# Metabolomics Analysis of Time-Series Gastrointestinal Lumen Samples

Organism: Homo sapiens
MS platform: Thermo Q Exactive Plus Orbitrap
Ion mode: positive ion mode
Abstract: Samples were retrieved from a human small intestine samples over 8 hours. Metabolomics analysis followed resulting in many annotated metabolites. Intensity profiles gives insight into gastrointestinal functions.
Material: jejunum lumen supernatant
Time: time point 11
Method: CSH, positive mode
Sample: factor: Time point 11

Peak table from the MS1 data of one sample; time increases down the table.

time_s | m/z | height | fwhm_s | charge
357 | 624.6431 | 2.7e5 | 3 | 1
357 | 582.5960 | 2.4e5 | 5 | 1
357 | 559.5198 | 2.4e5 | 4 | 1
357 | 638.6588 | 2.3e5 | 3 | -
357 | 608.8791 | 2.2e5 | 9 | -
357 | 803.5463 | 1.8e5 | 12 | 1
357 | 553.3709 | 1.2e5 | 4 | 1
357 | 214.1096 | 2.7e5 | 8 | -
358 | 294.9401 | 2.3e5 | 25 | -
358 | 198.1966 | 1.4e5 | 5 | -
358 | 602.8624 | 1.3e5 | 5 | -
358 | 173.0792 | 1.2e5 | 5 | -
358 | 214.0316 | 6.6e5 | 10 | -
358 | 225.2102 | 2.6e5 | 24 | -
358 | 632.5644 | 2.0e5 | 7 | -
358 | 218.9207 | 1.8e5 | 24 | -
358 | 720.5928 | 1.7e5 | 6 | -
358 | 217.1057 | 1.6e5 | 9 | -
358 | 239.2257 | 1.5e5 | 21 | -
358 | 598.8503 | 1.4e5 | 8 | -
358 | 211.1944 | 1.3e5 | 6 | -
358 | 200.1928 | 1.8e5 | 39 | -
358 | 398.8992 | 1.3e5 | 10 | -
359 | 214.0714 | 3.2e5 | 5 | -
359 | 318.2418 | 2.2e5 | 24 | -
359 | 415.2740 | 2.1e5 | 25 | -
359 | 301.1956 | 2.0e5 | 62 | -
359 | 430.2453 | 1.7e5 | 7 | -
359 | 609.4879 | 1.7e5 | 8 | -
359 | 220.9352 | 2.6e5 | 26 | -
359 | 472.9040 | 2.5e5 | 24 | -
359 | 746.6092 | 1.7e5 | 4 | -
360 | 466.8869 | 1.7e5 | 23 | -
360 | 701.4126 | 7.5e5 | 2 | 1
361 | 1075.7176 | 3.2e5 | 2 | 1
361 | 142.0043 | 4.5e5 | 15 | -
361 | 159.0273 | 1.2e5 | 5 | -
362 | 214.1465 | 7.3e5 | 10 | -
362 | 214.1061 | 6.1e5 | 6 | -
362 | 821.4141 | 3.0e5 | 6 | -
362 | 214.1163 | 1.9e5 | 4 | -
363 | 723.5114 | 3.7e5 | 3 | -
363 | 680.8009 | 1.7e5 | 4 | -
363 | 663.7648 | 4.8e5 | 4 | 1
363 | 648.4311 | 3.5e5 | 2 | -
363 | 753.4254 | 8.1e5 | 5 | 1
363 | 187.8877 | 8.1e5 | 5 | -
363 | 177.1252 | 7.7e5 | 6 | -
363 | 663.1474 | 7.7e5 | 5 | -
363 | 233.0372 | 7.5e5 | 4 | -
363 | 191.3915 | 7.3e5 | 5 | -
363 | 149.2118 | 7.2e5 | 3 | -
363 | 170.3683 | 6.9e5 | 4 | -
363 | 149.3232 | 6.5e5 | 3 | -
363 | 153.0704 | 5.7e5 | 2 | -
363 | 304.1814 | 5.6e5 | 5 | -
363 | 187.8929 | 5.2e5 | 5 | -
363 | 765.6620 | 5.0e5 | 4 | -
363 | 177.1301 | 4.9e5 | 6 | -
363 | 170.3728 | 4.7e5 | 3 | -
363 | 191.3968 | 4.7e5 | 5 | -
363 | 610.5788 | 4.5e5 | 4 | -
363 | 168.0576 | 3.8e5 | 3 | -
363 | 680.1545 | 3.6e5 | 3 | -
363 | 633.4103 | 3.4e5 | 3 | -
363 | 152.3266 | 3.3e5 | 3 | -
363 | 764.1944 | 2.9e5 | 3 | -
363 | 149.4350 | 2.6e5 | 3 | -
363 | 858.6185 | 2.1e5 | 3 | -
363 | 685.4046 | 2.0e5 | 3 | -
363 | 752.5274 | 2.0e5 | 4 | -
363 | 664.1415 | 2.0e5 | 4 | -
363 | 152.4381 | 1.9e5 | 4 | -
363 | 860.6342 | 1.8e5 | 4 | -
363 | 737.5111 | 1.7e5 | 3 | -
363 | 335.7277 | 1.5e5 | 3 | -
363 | 170.6196 | 1.1e5 | 3 | -
364 | 792.6087 | 5.0e5 | 3 | 1
364 | 639.6416 | 2.0e5 | 4 | -
364 | 149.3268 | 1.9e5 | 4 | -
364 | 1398.9927 | 3.8e5 | 4 | 1
364 | 743.3958 | 1.2e5 | 4 | -
365 | 177.3762 | 3.6e5 | 6 | -
365 | 696.5045 | 1.5e5 | 6 | -
366 | 214.0747 | 5.8e5 | 32 | -
366 | 1364.8631 | 2.9e5 | 6 | -
366 | 1458.0629 | 2.8e5 | 2 | -
366 | 653.6574 | 1.6e5 | 6 | -
366 | 214.1062 | 4.6e5 | 39 | -
366 | 722.5132 | 3.2e5 | 3 | -
367 | 701.4124 | 8.6e5 | 4 | 1
367 | 1075.7175 | 4.0e5 | 3 | 1
367 | 1457.0626 | 1.4e5 | 2 | -
367 | 862.6022 | 1.8e5 | 4 | -
367 | 214.9578 | 1.7e5 | 3 | -
367 | 213.2284 | 1.7e5 | 2 | -
367 | 186.2224 | 1.3e5 | 6 | -
369 | 520.4743 | 2.7e5 | 4 | -
369 | 214.0679 | 1.9e5 | 3 | -
369 | 214.1491 | 6.9e5 | 12 | -
369 | 259.1485 | 5.3e5 | 233 | -
369 | 602.5169 | 2.8e5 | 16 | -
369 | 196.1798 | 1.6e5 | 6 | -
369 | 548.5059 | 1.5e5 | 4 | 1
369 | 130.1617 | 1.3e5 | 6 | -
370 | 214.1128 | 1.5e5 | 5 | -
371 | 158.1910 | 1.3e5 | 6 | -
371 | 139.1235 | 7.0e5 | 37 | -
372 | 534.8745 | 1.4e5 | 12 | -
372 | 608.8791 | 1.7e5 | 12 | -
372 | 198.1965 | 1.4e5 | 5 | -
372 | 603.5201 | 1.3e5 | 8 | -
372 | 607.4721 | 1.2e5 | 8 | -
373 | 196.1621 | 1.2e5 | 6 | -
373 | 488.8743 | 2.0e5 | 14 | -
373 | 762.6034 | 1.7e5 | 5 | -
374 | 173.0792 | 1.3e5 | 8 | -
374 | 498.9028 | 1.2e5 | 9 | -
374 | 788.6200 | 2.8e5 | 5 | 1
374 | 842.6753 | 2.1e5 | 4 | -
374 | 278.8944 | 1.6e5 | 11 | -
374 | 598.8502 | 1.4e5 | 2 | -
374 | 804.5497 | 1.4e5 | 8 | -
375 | 864.6576 | 3.0e5 | 5 | 1
375 | 524.8455 | 1.1e5 | 3 | -
376 | 430.2452 | 1.9e5 | 10 | -
376 | 838.6403 | 1.5e5 | 4 | -
376 | 214.1164 | 1.3e5 | 10 | -
376 | 422.8835 | 1.3e5 | 3 | -
376 | 214.0678 | 1.7e5 | 5 | -
376 | 633.5663 | 1.3e5 | 7 | -
376 | 568.5687 | 4.4e5 | 7 | 1
376 | 239.2257 | 1.6e5 | 8 | -
377 | 214.1464 | 6.6e5 | 8 | 1
377 | 420.8866 | 3.0e5 | 13 | -
377 | 609.4879 | 3.0e5 | 8 | 1
377 | 605.5357 | 2.9e5 | 8 | -
377 | 217.1057 | 1.6e5 | 14 | -
377 | 346.8823 | 1.3e5 | 5 | -
377 | 252.0467 | 1.2e5 | 10 | -
378 | 352.8990 | 2.7e5 | 15 | -
378 | 611.5030 | 1.8e5 | 8 | -
378 | 196.1621 | 1.5e5 | 12 | -
378 | 158.0198 | 1.2e5 | 14 | -
378 | 258.1508 | 1.2e5 | 8 | -
378 | 472.9040 | 2.5e5 | 14 | -
378 | 540.8916 | 2.4e5 | 14 | -
378 | 196.1599 | 1.7e5 | 20 | -
379 | 604.5324 | 6.7e5 | 7 | -
379 | 632.5646 | 2.9e5 | 8 | -
379 | 294.9401 | 2.8e5 | 13 | -
379 | 297.2631 | 1.3e5 | 5 | -
379 | 142.0044 | 3.9e5 | 19 | -
379 | 398.8991 | 1.2e5 | 11 | -
380 | 550.6307 | 6.6e5 | 5 | 1
380 | 606.5482 | 4.9e5 | 9 | 1
380 | 634.5797 | 3.0e5 | 6 | 1
380 | 302.1417 | 1.2e5 | 6 | -
380 | 195.1865 | 1.2e5 | 4 | -
381 | 214.1000 | 7.6e5 | 2 | -
381 | 214.1129 | 1.9e5 | 5 | -
381 | 334.2365 | 1.2e5 | 6 | -
381 | 196.1809 | 1.6e5 | 4 | -
382 | 198.1775 | 3.1e5 | 47 | -
382 | 343.3333 | 2.2e5 | 46 | -
382 | 336.2522 | 2.1e5 | 24 | -
382 | 341.3178 | 2.0e5 | 14 | -
382 | 579.5369 | 1.5e5 | 3 | -
382 | 198.1967 | 1.3e5 | 5 | -
382 | 822.4800 | 1.2e5 | 4 | -
382 | 764.5209 | 8.6e5 | 5 | 1
382 | 900.4963 | 2.5e5 | 4 | 1
382 | 142.1596 | 1.4e5 | 5 | -
383 | 828.6955 | 2.0e5 | 4 | 1
383 | 130.1617 | 1.5e5 | 4 | -
383 | 274.2753 | 3.1e5 | 242 | -
383 | 236.1686 | 2.0e5 | 18 | -
383 | 908.6536 | 1.8e5 | 3 | 1
384 | 832.5089 | 3.2e5 | 5 | 1
384 | 449.3393 | 3.1e5 | 14 | 1
384 | 808.6302 | 2.3e5 | 5 | 1
384 | 350.2555 | 2.1e5 | 15 | -
384 | 588.5349 | 2.0e5 | 5 | -
384 | 566.5531 | 1.6e5 | 5 | -
384 | 810.6836 | 1.5e5 | 4 | -
384 | 611.5032 | 1.2e5 | 2 | -
384 | 766.5271 | 1.2e5 | 5 | -
384 | 200.1927 | 1.8e5 | 37 | -
384 | 214.0679 | 1.5e5 | 3 | -
385 | 140.9975 | 1.2e5 | 6 | -
386 | 214.1446 | 4.6e5 | 2 | -
386 | 213.2283 | 1.8e5 | 5 | -
386 | 214.9578 | 1.7e5 | 5 | -
386 | 804.5498 | 1.4e5 | 5 | -
387 | 214.1096 | 3.0e5 | 10 | -
389 | 196.1803 | 1.6e5 | 5 | -
389 | 178.1235 | 1.3e5 | 3 | -
389 | 828.6510 | 1.8e5 | 5 | 1
389 | 214.1162 | 1.4e5 | 3 | -
389 | 797.6336 | 1.4e5 | 5 | -
